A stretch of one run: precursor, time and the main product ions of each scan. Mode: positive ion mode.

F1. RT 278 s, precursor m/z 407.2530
Dominant (above 60% of base peak) at m/z 407.2538.
Major (25-60%) at m/z 139.0503.
Minor (5-25%) at m/z 112.0471 / 137.1359 / 139.0708 / 140.0543 / 141.1598 / 173.1466 / 209.1584 / 229.1414 / 269.1380 / 323.1474 / 353.2310 / 392.0260.

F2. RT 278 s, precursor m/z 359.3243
Dominant (above 60% of base peak) at m/z 359.3211.
Major (25-60%) at m/z 105.0394 / 125.0929 / 150.0632 / 160.0912 / 161.1007 / 199.0963 / 235.0927 / 240.2358 / 241.2314 / 308.1346 / 325.2485 / 341.1956 / 342.2509.

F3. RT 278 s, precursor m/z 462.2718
Dominant (above 60% of base peak) at m/z 245.1368.
Major (25-60%) at m/z 97.0675 / 107.0826 / 131.0908 / 171.0993 / 241.1454 / 366.3756 / 372.2052 / 425.2693 / 429.2456.
Minor (5-25%) at m/z 139.1124 / 229.1354 / 398.9324 / 432.7550.

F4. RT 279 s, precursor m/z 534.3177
Dominant (above 60% of base peak) at m/z 141.1008 / 154.0959 / 161.0679 / 197.1571 / 213.0229 / 229.1534 / 239.1579 / 287.0608 / 399.0555 / 401.1750 / 491.1420 / 517.3119 / 519.3350 / 531.3033.

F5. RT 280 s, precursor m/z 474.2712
Dominant (above 60% of base peak) at m/z 439.2261.
Major (25-60%) at m/z 98.1004 / 111.0792 / 181.1554 / 213.1042 / 227.1273 / 278.0853 / 280.2742 / 289.1833 / 304.2527 / 307.0783 / 357.2076 / 362.2739 / 429.8981.

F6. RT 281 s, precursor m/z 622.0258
Dominant (above 60% of base peak) at m/z 124.9752 / 139.1149 / 155.0996 / 226.9141 / 228.1316 / 249.1504 / 252.9237 / 275.2055 / 302.2691 / 325.0373 / 407.2744 / 412.3652 / 467.2747 / 622.0269.

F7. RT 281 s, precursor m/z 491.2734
Dominant (above 60% of base peak) at m/z 227.1208 / 489.2483.
Major (25-60%) at m/z 168.1040 / 257.0313 / 283.1639 / 287.1519 / 306.1559 / 322.2049 / 330.2296 / 408.2579 / 452.2369 / 453.3283 / 456.3002 / 475.2281.

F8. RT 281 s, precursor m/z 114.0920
Dominant (above 60% of base peak) at m/z 114.0924.
Minor (5-25%) at m/z 97.0675.

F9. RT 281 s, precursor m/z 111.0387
Dominant (above 60% of base peak) at m/z 79.0185 / 87.0054 / 90.0183.
Major (25-60%) at m/z 87.0963 / 97.0088 / 98.0532 / 99.0182 / 100.0296.

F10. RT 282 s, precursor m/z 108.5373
Dominant (above 60% of base peak) at m/z 98.5144.
Minor (5-25%) at m/z 100.0495.

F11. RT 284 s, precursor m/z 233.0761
Dominant (above 60% of base peak) at m/z 200.1293 / 209.1380.
Major (25-60%) at m/z 127.9597 / 146.0439 / 149.9392 / 175.0721 / 191.1082 / 207.0508.
Minor (5-25%) at m/z 111.0437 / 113.0575 / 158.1247 / 193.0533 / 201.0422 / 233.0774.

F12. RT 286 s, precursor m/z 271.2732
Dominant (above 60% of base peak) at m/z 271.2711.
Major (25-60%) at m/z 98.1221 / 196.0869 / 211.0171 / 235.1691 / 240.2311 / 241.2343 / 254.1868 / 254.2502 / 260.9922.
Minor (5-25%) at m/z 95.0859 / 153.1229 / 165.1326 / 217.1924.

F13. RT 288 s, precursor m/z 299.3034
Dominant (above 60% of base peak) at m/z 240.2333.
Major (25-60%) at m/z 299.3078.
Minor (5-25%) at m/z 83.0916 / 114.0935 / 125.0953 / 165.0918 / 183.1758 / 214.1591 / 241.2356 / 250.9359 / 263.1548 / 265.1872 / 283.1750 / 297.1071.

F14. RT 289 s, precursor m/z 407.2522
Dominant (above 60% of base peak) at m/z 139.0513 / 407.2519.
Minor (5-25%) at m/z 95.0878 / 97.0656 / 121.0529 / 149.0229 / 149.0909 / 155.1417 / 162.1345 / 165.0177 / 240.2569 / 312.7618 / 390.7520 / 397.2114.

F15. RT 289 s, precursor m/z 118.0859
Dominant (above 60% of base peak) at m/z 118.0865.
Minor (5-25%) at m/z 112.9814.

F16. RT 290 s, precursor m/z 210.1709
Dominant (above 60% of base peak) at m/z 100.0990.
Major (25-60%) at m/z 105.0354 / 109.0624 / 121.0922 / 138.1271 / 149.0592 / 166.0484 / 175.0773 / 175.0957 / 191.1465 / 193.0007 / 193.1223 / 195.1217 / 199.0514.

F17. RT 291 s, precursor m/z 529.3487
Dominant (above 60% of base peak) at m/z 99.0439 / 145.1030 / 167.0309 / 225.1626 / 240.2352 / 399.2741 / 454.2683 / 477.2930 / 511.3070 / 518.0720 / 529.3469.
Major (25-60%) at m/z 127.0774 / 140.0708 / 367.2171.

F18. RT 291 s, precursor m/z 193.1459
Dominant (above 60% of base peak) at m/z 83.0730.
Major (25-60%) at m/z 82.0675 / 84.0816 / 139.1313 / 160.0629 / 175.1483.
Minor (5-25%) at m/z 91.8647.

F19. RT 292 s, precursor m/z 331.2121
Dominant (above 60% of base peak) at m/z 149.0599 / 189.1144 / 258.0969 / 259.2127 / 313.2061.
Major (25-60%) at m/z 97.1028 / 97.9902 / 106.0361 / 125.0908 / 199.1553 / 223.1062 / 277.1745 / 297.2052 / 331.2129.

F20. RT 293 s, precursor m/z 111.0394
Dominant (above 60% of base peak) at m/z 87.0041 / 97.0308.
Major (25-60%) at m/z 88.0283 / 96.0089 / 99.0103 / 106.0136.
Minor (5-25%) at m/z 90.9449 / 107.9051.

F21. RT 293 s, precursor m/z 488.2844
Dominant (above 60% of base peak) at m/z 227.1270 / 245.1371 / 283.1515 / 453.2484.
Major (25-60%) at m/z 135.1236 / 226.1453 / 228.1382 / 260.1771 / 264.8150 / 280.2411 / 421.1311 / 453.3230 / 454.2459 / 471.2807.

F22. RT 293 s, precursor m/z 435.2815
Dominant (above 60% of base peak) at m/z 139.0504 / 171.1047.
Major (25-60%) at m/z 97.1028 / 107.1136 / 138.0875 / 149.1346 / 159.1137 / 251.2321 / 304.2875 / 315.1290 / 318.1428 / 319.2252 / 417.2812 / 418.2274.

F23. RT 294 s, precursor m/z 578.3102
Dominant (above 60% of base peak) at m/z 189.1155.
Major (25-60%) at m/z 147.0011 / 203.1250 / 213.0957 / 217.1221 / 231.1290 / 281.1204 / 349.1669 / 377.2004 / 389.2524 / 391.1295 / 414.7506 / 437.1335 / 545.3772.

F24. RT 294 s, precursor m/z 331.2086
Dominant (above 60% of base peak) at m/z 149.0593.
Major (25-60%) at m/z 95.0820 / 127.1089 / 153.1327 / 189.1155 / 220.9409 / 246.2221 / 247.1682 / 284.0913 / 287.9543 / 297.1345 / 299.1013 / 313.2016 / 329.2334.

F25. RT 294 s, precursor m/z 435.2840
Dominant (above 60% of base peak) at m/z 435.2828.
Minor (5-25%) at m/z 127.1111 / 133.1038 / 137.1314 / 139.0506 / 153.0909 / 173.0893 / 251.0746 / 279.1474 / 284.2020 / 377.1966 / 402.2632 / 417.3173 / 433.3015.

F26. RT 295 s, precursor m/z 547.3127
Dominant (above 60% of base peak) at m/z 109.0999 / 113.1104 / 143.0677 / 227.1288 / 245.0973 / 254.1520 / 315.8811 / 355.2032 / 373.2167 / 387.2352 / 415.2528 / 529.3021 / 530.3110 / 543.9854.

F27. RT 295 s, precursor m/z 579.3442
Dominant (above 60% of base peak) at m/z 200.0148 / 579.3394.
Major (25-60%) at m/z 110.1093 / 194.1182 / 224.9421 / 275.1693 / 363.2246 / 386.2188 / 415.2414 / 463.2614 / 532.2676 / 543.0677 / 560.3768 / 577.3267.

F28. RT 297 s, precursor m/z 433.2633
Dominant (above 60% of base peak) at m/z 373.2749.
Major (25-60%) at m/z 107.9629 / 109.0251 / 121.0661 / 139.0516 / 159.0861 / 163.1080 / 185.0802 / 206.0936 / 236.1670 / 239.1827 / 298.0981 / 395.1380 / 433.2687.

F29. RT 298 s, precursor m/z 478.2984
Dominant (above 60% of base peak) at m/z 166.1047 / 273.1656 / 338.2687.
Major (25-60%) at m/z 125.0996 / 139.0468 / 161.0932 / 246.1393 / 288.1498 / 343.9301 / 365.1438 / 399.2343 / 443.2626 / 459.4052 / 475.3405.

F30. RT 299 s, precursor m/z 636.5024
Dominant (above 60% of base peak) at m/z 316.2835.
Major (25-60%) at m/z 280.2656.
Minor (5-25%) at m/z 123.0382 / 125.0330 / 140.0685 / 197.9536 / 284.1483 / 291.0153 / 298.2770 / 317.2866 / 319.1846 / 338.2587 / 343.2139 / 367.9071.

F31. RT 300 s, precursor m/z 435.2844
Dominant (above 60% of base peak) at m/z 139.0511 / 435.2831.
Major (25-60%) at m/z 93.0672 / 121.1033 / 137.1407 / 197.1406 / 213.1654 / 227.1329 / 334.2701 / 415.2448 / 433.1347.
Minor (5-25%) at m/z 141.1293 / 257.9534 / 342.2256.

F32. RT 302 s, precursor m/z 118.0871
Dominant (above 60% of base peak) at m/z 118.0859.
Minor (5-25%) at m/z 117.9618 / 118.1290 / 118.1981.

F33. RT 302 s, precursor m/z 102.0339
Dominant (above 60% of base peak) at m/z 88.0264.
Major (25-60%) at m/z 97.0264.

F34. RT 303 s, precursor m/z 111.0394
Dominant (above 60% of base peak) at m/z 87.0091 / 98.5097 / 99.0169 / 99.5324.
Major (25-60%) at m/z 80.6972.

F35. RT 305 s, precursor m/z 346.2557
Dominant (above 60% of base peak) at m/z 213.1450 / 228.2037.
Major (25-60%) at m/z 137.0104 / 203.1817 / 208.1679 / 227.2027 / 265.2227 / 271.1805 / 272.9807 / 290.0022 / 293.2204 / 302.0135 / 310.2217 / 329.0150.

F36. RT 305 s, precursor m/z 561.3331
Dominant (above 60% of base peak) at m/z 135.0835 / 213.1125 / 227.1309 / 336.9503 / 369.2328 / 387.2362 / 402.2193 / 481.3627.
Major (25-60%) at m/z 127.1133 / 233.0673 / 311.2520 / 355.2143 / 401.2093 / 559.3217.

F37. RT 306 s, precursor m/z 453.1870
Dominant (above 60% of base peak) at m/z 453.1844.
Minor (5-25%) at m/z 123.0426 / 129.0707 / 136.0719 / 184.0755 / 191.1082 / 237.1487 / 242.0815 / 270.1862 / 277.1414 / 339.9419 / 350.9745 / 396.1384 / 451.2103.

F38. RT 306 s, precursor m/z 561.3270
Dominant (above 60% of base peak) at m/z 227.1296 / 373.2226 / 401.2172 / 559.2313.
Major (25-60%) at m/z 111.0799 / 139.1102 / 217.1485 / 235.0837 / 355.2068 / 374.2563 / 403.2290 / 525.3018 / 532.0106 / 543.3194.

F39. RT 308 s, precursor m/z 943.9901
Dominant (above 60% of base peak) at m/z 943.9866.
Major (25-60%) at m/z 214.0399 / 359.0464 / 415.2609 / 452.9562 / 492.1609 / 598.1509 / 673.3185 / 818.7737.
Minor (5-25%) at m/z 284.9263 / 533.2634 / 734.1191 / 821.5918 / 895.3495.

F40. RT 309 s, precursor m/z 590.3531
Dominant (above 60% of base peak) at m/z 555.3159.
Major (25-60%) at m/z 105.0681 / 109.1124 / 140.0729 / 155.1170 / 157.0467 / 193.1279 / 197.1490 / 221.1479 / 307.1900 / 369.2221 / 371.2283 / 387.2470 / 419.3870.

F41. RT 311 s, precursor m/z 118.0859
Dominant (above 60% of base peak) at m/z 118.0864.
Trace (below 5%) at m/z 113.5018.

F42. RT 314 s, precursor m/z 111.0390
Dominant (above 60% of base peak) at m/z 93.0671 / 99.0119 / 109.0375.
Major (25-60%) at m/z 100.0375.
Minor (5-25%) at m/z 101.8871.

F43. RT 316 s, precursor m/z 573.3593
Dominant (above 60% of base peak) at m/z 123.0824 / 189.1108 / 245.1399 / 257.1907 / 387.2364 / 397.2193 / 539.4971 / 558.3384.
Major (25-60%) at m/z 293.1966 / 349.1594 / 358.1014 / 379.1255 / 518.3076 / 557.3624.

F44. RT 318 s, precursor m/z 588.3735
Dominant (above 60% of base peak) at m/z 245.1409 / 557.3356.
Major (25-60%) at m/z 129.0527 / 140.0709 / 157.0941 / 227.1280 / 278.1519 / 361.2232 / 369.2408 / 399.2399 / 417.1834 / 539.3193 / 555.3453 / 585.3624.

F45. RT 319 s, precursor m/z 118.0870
Dominant (above 60% of base peak) at m/z 118.0852.

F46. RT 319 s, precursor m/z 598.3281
Dominant (above 60% of base peak) at m/z 141.0891 / 204.2486 / 255.0910 / 293.2171 / 372.2249 / 378.2707 / 397.2234 / 441.2205 / 445.2845 / 483.2401 / 486.2120 / 538.7218 / 538.9156 / 598.3259.

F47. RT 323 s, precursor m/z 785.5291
Dominant (above 60% of base peak) at m/z 268.2619 / 371.3290.
Major (25-60%) at m/z 372.3300 / 437.1964.
Minor (5-25%) at m/z 217.1369 / 252.2383 / 269.2660 / 270.2741 / 290.2427 / 310.6807 / 363.2171 / 393.3084 / 438.1953 / 747.4565.

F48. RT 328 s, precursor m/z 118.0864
Dominant (above 60% of base peak) at m/z 118.0869.
Major (25-60%) at m/z 91.5736.

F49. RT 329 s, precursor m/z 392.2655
Dominant (above 60% of base peak) at m/z 201.1504 / 357.2357.
Major (25-60%) at m/z 99.0460 / 111.0689 / 119.0882 / 175.0434 / 183.0281 / 277.1749 / 306.8872 / 327.0946 / 354.2001 / 355.1622 / 373.1884 / 390.3086.

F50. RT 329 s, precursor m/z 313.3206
Dominant (above 60% of base peak) at m/z 313.3167.
Major (25-60%) at m/z 268.2641 / 269.2672.
Minor (5-25%) at m/z 86.0569 / 105.0682 / 123.1111 / 213.1481 / 231.2048 / 254.0350 / 281.0973 / 293.2275 / 294.2326 / 295.2257 / 302.2072.

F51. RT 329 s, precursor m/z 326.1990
Dominant (above 60% of base peak) at m/z 268.2618.
Major (25-60%) at m/z 95.0841 / 155.0651 / 183.0738 / 183.1709 / 193.1281 / 194.0574 / 211.2109 / 227.1660 / 262.1241 / 274.3424 / 311.2207 / 323.1623 / 326.1978.

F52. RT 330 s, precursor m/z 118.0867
Dominant (above 60% of base peak) at m/z 118.0855.
Minor (5-25%) at m/z 89.3633.

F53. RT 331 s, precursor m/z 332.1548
Dominant (above 60% of base peak) at m/z 149.0575.
Major (25-60%) at m/z 148.9868 / 269.2657 / 292.1799.
Minor (5-25%) at m/z 105.0362 / 149.0153 / 149.9905 / 173.0946 / 217.1516 / 281.2606 / 297.2924 / 313.2616 / 315.1927 / 330.3146.

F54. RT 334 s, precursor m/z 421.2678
Dominant (above 60% of base peak) at m/z 149.0570 / 372.1671.
Major (25-60%) at m/z 121.0420 / 127.0663 / 151.0611 / 187.1468 / 199.0684 / 211.9364 / 213.0782 / 241.1297 / 311.2484 / 403.2645 / 415.1676 / 421.2723.

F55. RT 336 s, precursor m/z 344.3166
Dominant (above 60% of base peak) at m/z 240.2430 / 286.0279 / 308.2963.
Major (25-60%) at m/z 99.0439 / 105.0334 / 106.0361 / 149.0666 / 163.0724 / 166.1637 / 176.9922 / 182.1119 / 227.1867 / 271.2295 / 344.3212.

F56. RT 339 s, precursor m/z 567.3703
Dominant (above 60% of base peak) at m/z 138.9484 / 141.0890 / 220.1437 / 229.0813 / 269.1251 / 282.2780 / 325.1805 / 328.2600 / 379.2608 / 381.2262 / 383.2667 / 530.3472 / 549.3749 / 565.3409.

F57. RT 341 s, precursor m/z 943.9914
Dominant (above 60% of base peak) at m/z 943.9896.
Major (25-60%) at m/z 221.1536 / 469.3137 / 849.3785 / 936.8206.
Minor (5-25%) at m/z 272.1601 / 341.1560 / 346.9044 / 481.2971 / 669.3777 / 765.4933 / 802.1066 / 806.0638 / 830.0518.

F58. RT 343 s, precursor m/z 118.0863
Dominant (above 60% of base peak) at m/z 118.0853.
Minor (5-25%) at m/z 117.0856 / 117.1157 / 118.2609.

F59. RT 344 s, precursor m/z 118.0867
Dominant (above 60% of base peak) at m/z 118.0878.
Minor (5-25%) at m/z 116.9695.

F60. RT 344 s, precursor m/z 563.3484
Dominant (above 60% of base peak) at m/z 561.3403.
Major (25-60%) at m/z 119.0838 / 142.0944 / 153.1278 / 218.0899 / 234.1520 / 291.9691 / 331.2166 / 423.2225 / 443.2271 / 445.2607 / 481.5634 / 561.3890 / 563.3559.

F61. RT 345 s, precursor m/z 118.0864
Dominant (above 60% of base peak) at m/z 118.0860.
Major (25-60%) at m/z 100.0236.

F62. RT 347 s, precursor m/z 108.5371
Dominant (above 60% of base peak) at m/z 98.5125.
Major (25-60%) at m/z 107.0251.
Minor (5-25%) at m/z 98.0119 / 99.7296 / 100.2245.

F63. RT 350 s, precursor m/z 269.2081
Dominant (above 60% of base peak) at m/z 251.1978.
Major (25-60%) at m/z 109.0999 / 123.1110 / 133.0992 / 205.1900 / 219.0744 / 223.2101 / 233.2220.
Minor (5-25%) at m/z 251.1658.

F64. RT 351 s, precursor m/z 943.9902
Dominant (above 60% of base peak) at m/z 943.9944.
Major (25-60%) at m/z 151.1099 / 176.1021 / 207.1796 / 328.1989 / 367.2592 / 459.2223 / 543.3409 / 558.0308 / 562.7227 / 679.2842 / 697.3662 / 883.3677 / 911.5298.

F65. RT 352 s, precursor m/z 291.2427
Dominant (above 60% of base peak) at m/z 291.2421.
Major (25-60%) at m/z 95.0868 / 111.1170 / 231.2097.
Minor (5-25%) at m/z 81.0717 / 87.0582 / 93.0690 / 107.0683 / 109.1011 / 121.1043 / 137.1308 / 211.1182 / 231.2619 / 248.2344.

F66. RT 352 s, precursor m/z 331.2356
Dominant (above 60% of base peak) at m/z 149.0581.
Major (25-60%) at m/z 111.0646 / 151.1441 / 179.1489 / 199.1441 / 267.1427 / 271.1988 / 280.1545 / 314.2472.
Minor (5-25%) at m/z 135.1158 / 272.2049 / 277.2440 / 290.9271 / 293.2509.

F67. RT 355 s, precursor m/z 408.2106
Dominant (above 60% of base peak) at m/z 327.2488.
Major (25-60%) at m/z 225.0373 / 253.1259 / 323.1832 / 334.6986 / 348.1458.
Minor (5-25%) at m/z 155.1391 / 251.1751 / 266.8892 / 328.2525 / 349.2817 / 371.2738 / 373.1224 / 391.2116.

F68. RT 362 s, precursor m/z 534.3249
Dominant (above 60% of base peak) at m/z 454.3730.
Major (25-60%) at m/z 133.0854 / 437.3369 / 455.3764 / 487.2467.
Minor (5-25%) at m/z 99.1151 / 156.1834 / 161.1316 / 171.1020 / 177.1090 / 309.1371 / 336.2172 / 439.3557 / 454.4676.

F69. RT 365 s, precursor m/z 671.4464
Dominant (above 60% of base peak) at m/z 671.4499.
Major (25-60%) at m/z 111.0793 / 189.1128 / 227.1209 / 244.1396 / 247.1432 / 347.1972 / 351.2093 / 352.1935 / 538.3158 / 598.6663 / 613.2981 / 621.0071 / 639.3464.

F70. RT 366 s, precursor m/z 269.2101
Dominant (above 60% of base peak) at m/z 83.0953 / 94.0748 / 95.0859 / 97.1028 / 98.9925 / 105.0701 / 137.1291 / 215.0619 / 235.2027.
Major (25-60%) at m/z 192.8518 / 207.2139 / 213.1334 / 267.1916.

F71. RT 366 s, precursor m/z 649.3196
Dominant (above 60% of base peak) at m/z 649.3220.
Minor (5-25%) at m/z 105.0660 / 283.1156 / 310.1202 / 337.0963 / 365.1312 / 371.2168 / 385.2505 / 415.2609 / 529.3716 / 530.3712 / 587.3289 / 631.2043 / 647.4016.

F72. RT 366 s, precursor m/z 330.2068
Dominant (above 60% of base peak) at m/z 137.1384 / 149.0622 / 314.2368.
Major (25-60%) at m/z 95.0879 / 123.0846 / 141.0938 / 155.1442 / 177.1590 / 204.8883 / 270.2156 / 271.2296 / 289.1024 / 313.2086 / 313.2658.

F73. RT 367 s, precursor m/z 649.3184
Dominant (above 60% of base peak) at m/z 649.3158.
Minor (5-25%) at m/z 121.1010 / 133.0808 / 219.1479 / 244.2296 / 267.1784 / 365.1516 / 529.3686 / 547.1843 / 548.3834 / 549.3860 / 559.3510 / 593.2741 / 647.7073.

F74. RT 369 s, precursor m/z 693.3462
Dominant (above 60% of base peak) at m/z 693.3425.
Minor (5-25%) at m/z 126.1045 / 157.0915 / 213.1565 / 227.0519 / 353.2200 / 356.2378 / 442.3693 / 499.3265 / 503.3013 / 522.2750 / 573.3946 / 613.4586 / 623.4452.

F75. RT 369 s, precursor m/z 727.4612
Dominant (above 60% of base peak) at m/z 630.4817.
Major (25-60%) at m/z 221.1389 / 399.1828 / 631.4727.
Minor (5-25%) at m/z 89.0571 / 99.0459 / 133.0870 / 177.1124 / 179.1170 / 314.9806 / 356.2152 / 377.1886 / 480.3860 / 692.3616.

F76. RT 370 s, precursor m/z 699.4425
Dominant (above 60% of base peak) at m/z 699.4462.
Major (25-60%) at m/z 142.0897.
Minor (5-25%) at m/z 213.1625 / 259.0880 / 261.2267 / 297.2403 / 372.2593 / 390.4221 / 447.2036 / 461.2909 / 537.3062 / 664.8904 / 666.3419 / 681.4139.

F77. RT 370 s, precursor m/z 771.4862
Dominant (above 60% of base peak) at m/z 674.5059 / 675.5462.
Major (25-60%) at m/z 155.8557 / 169.1031 / 349.2115 / 392.1721 / 399.1778 / 429.2063 / 448.1373 / 657.4785 / 675.3524 / 675.5068 / 679.4602 / 768.4888.

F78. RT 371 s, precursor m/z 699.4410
Dominant (above 60% of base peak) at m/z 699.4454.
Major (25-60%) at m/z 697.3872.
Minor (5-25%) at m/z 148.9841 / 203.1335 / 245.1470 / 250.1650 / 251.1438 / 469.2880 / 490.2089 / 563.3783 / 580.3397 / 586.7314 / 653.4727 / 654.9575.

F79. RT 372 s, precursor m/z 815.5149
Dominant (above 60% of base peak) at m/z 718.5408.
Major (25-60%) at m/z 199.2030 / 229.1536 / 231.0987 / 244.2328 / 277.1779 / 336.9430 / 351.1011 / 399.9578 / 469.7188 / 599.2305 / 625.3741 / 665.3824 / 800.5424.

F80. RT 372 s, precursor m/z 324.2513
Dominant (above 60% of base peak) at m/z 123.9838 / 125.0286 / 153.0884 / 208.2454 / 257.0345 / 281.1803 / 285.2820.
Major (25-60%) at m/z 81.0673 / 229.1927 / 279.2369.
Minor (5-25%) at m/z 294.8703.

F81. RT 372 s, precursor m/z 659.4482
Dominant (above 60% of base peak) at m/z 623.4272.
Major (25-60%) at m/z 137.1523 / 155.0847 / 223.1567 / 243.0970 / 251.1375 / 267.1330 / 311.0906 / 399.2386 / 407.3065 / 418.3209 / 442.2398 / 453.3284 / 642.4816.

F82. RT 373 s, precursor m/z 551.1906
Dominant (above 60% of base peak) at m/z 149.0623.
Major (25-60%) at m/z 89.0571 / 163.0825 / 179.1356 / 193.0807 / 296.8157 / 322.2690 / 351.1494 / 382.7143 / 435.2690 / 500.8647 / 503.3503 / 517.3196 / 531.3457.

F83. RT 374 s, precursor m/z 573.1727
Dominant (above 60% of base peak) at m/z 573.1708.
Minor (5-25%) at m/z 95.0839 / 172.1280 / 193.0495 / 233.0860 / 314.1801 / 361.1926 / 368.2235 / 415.2362 / 479.3016 / 506.1729 / 511.3474 / 569.5668 / 571.4661.

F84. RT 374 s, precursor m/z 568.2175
Dominant (above 60% of base peak) at m/z 149.0591 / 193.0873 / 341.1633.
Major (25-60%) at m/z 125.0997 / 155.1441 / 197.1321 / 200.0905 / 313.6941 / 341.1035 / 357.1425 / 357.2026 / 471.2191 / 523.3658 / 566.4351.

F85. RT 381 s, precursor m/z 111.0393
Dominant (above 60% of base peak) at m/z 97.0088 / 109.0293.

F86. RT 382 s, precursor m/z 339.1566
Dominant (above 60% of base peak) at m/z 339.1562.
Major (25-60%) at m/z 102.0679 / 111.0835 / 142.9393 / 207.2139 / 252.1940 / 296.2944.
Minor (5-25%) at m/z 130.9589 / 153.1229 / 253.1420 / 298.2802 / 319.1542 / 321.2209 / 337.2570.

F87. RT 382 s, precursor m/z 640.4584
Dominant (above 60% of base peak) at m/z 312.2247 / 339.1637.
Major (25-60%) at m/z 169.1083 / 195.1083 / 203.0503 / 243.1033 / 252.1341 / 302.1033 / 306.1561 / 321.1996 / 341.1452 / 351.1608 / 365.1252 / 547.2544.

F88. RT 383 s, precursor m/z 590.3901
Dominant (above 60% of base peak) at m/z 102.0660 / 133.0858 / 163.1183 / 177.1143 / 301.1748 / 446.2626 / 584.7017 / 585.0475.
Major (25-60%) at m/z 207.0996 / 221.1362 / 225.1122 / 275.2684 / 278.1454 / 456.1266.

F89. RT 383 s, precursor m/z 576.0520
Dominant (above 60% of base peak) at m/z 133.0853.
Major (25-60%) at m/z 124.0791 / 146.0939 / 150.0270 / 155.0997 / 165.0894 / 221.1391 / 232.1246 / 243.1529 / 352.7573 / 418.9395 / 443.2734 / 566.3743 / 570.3630.

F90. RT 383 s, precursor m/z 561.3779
Dominant (above 60% of base peak) at m/z 133.0914 / 221.1410.
Major (25-60%) at m/z 89.0591 / 103.0524 / 147.0735 / 177.1117 / 215.1204 / 241.8219 / 340.7307 / 346.2017 / 449.7761 / 515.2936 / 558.0220 / 559.3132.

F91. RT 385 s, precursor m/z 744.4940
Dominant (above 60% of base peak) at m/z 133.0860 / 247.2045 / 736.4899 / 744.4958.
Major (25-60%) at m/z 131.0735 / 159.0941 / 177.1131 / 310.1764 / 371.1748 / 379.2187 / 492.1786 / 704.4507 / 735.9655 / 737.2036.

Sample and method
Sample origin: Homo sapiens
Instrument: maXis
Time: week 6.5
Treatment: common beauty products applied
Material: skin swab, Arm
Clinical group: healthy
Method: C18 positive ESI, maXis Q-TOF
Data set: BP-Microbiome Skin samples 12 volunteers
